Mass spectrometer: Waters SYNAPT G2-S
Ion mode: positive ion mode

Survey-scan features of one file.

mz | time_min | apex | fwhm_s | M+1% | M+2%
118.9676 | 0.38 | 1.5e4 | 15 | - | -
473.3206 | 0.38 | 1.5e4 | 10 | - | -
563.1627 | 0.38 | 1.5e4 | 10 | - | -
483.1136 | 0.38 | 1.4e4 | 8 | - | -
370.2046 | 0.38 | 1.4e4 | 18 | 39 | -
659.2865 | 0.38 | 1.4e4 | 34 | - | -
530.1357 | 0.38 | 1.3e4 | 12 | - | -
507.3266 | 0.38 | 1.3e4 | 16 | - | -
267.2682 | 0.38 | 1.3e4 | 37 | - | -
641.4432 | 0.38 | 1.3e4 | 19 | - | -
743.5116 | 0.38 | 1.2e4 | 13 | 54 | -
383.2095 | 0.38 | 1.2e4 | 14 | - | -
535.1329 | 0.38 | 1.2e4 | 14 | - | -
491.2098 | 0.38 | 1.2e4 | 14 | - | -
498.1247 | 0.38 | 1.1e4 | 9 | - | -
216.8724 | 0.38 | 1.1e4 | 10 | - | -
391.1410 | 0.38 | 1.1e4 | 9 | - | -
403.2141 | 0.38 | 1.1e4 | 17 | - | -
363.7908 | 0.38 | 1.1e4 | 10 | - | -
372.2597 | 0.38 | 1.1e4 | 16 | - | -
159.9694 | 0.38 | 1.1e4 | 25 | - | -
455.0827 | 0.38 | 1.1e4 | 10 | - | -
366.8351 | 0.38 | 1.1e4 | 9 | - | -
262.8782 | 0.38 | 1.1e4 | 10 | - | -
398.2347 | 0.38 | 1.1e4 | 14 | - | -
553.3907 | 0.38 | 1.0e4 | 12 | - | -
450.7444 | 0.38 | 1.0e4 | 7 | - | -
234.8839 | 0.38 | 1.0e4 | 10 | - | -
320.7933 | 0.38 | 1.0e4 | 8 | - | -
266.8737 | 0.38 | 1.0e4 | 9 | - | -
445.2257 | 0.38 | 9.9e3 | 21 | - | -
499.3250 | 0.38 | 9.8e3 | 16 | - | -
403.1783 | 0.38 | 9.7e3 | 14 | - | -
204.8888 | 0.38 | 9.6e3 | 11 | - | -
100.9570 | 0.38 | 9.5e3 | 14 | - | -
254.8890 | 0.38 | 9.5e3 | 10 | - | -
386.2753 | 0.38 | 9.5e3 | 32 | 63 | -
260.8897 | 0.38 | 9.4e3 | 11 | - | -
302.8202 | 0.38 | 9.4e3 | 18 | - | -
277.1799 | 0.38 | 9.0e3 | 10 | - | -
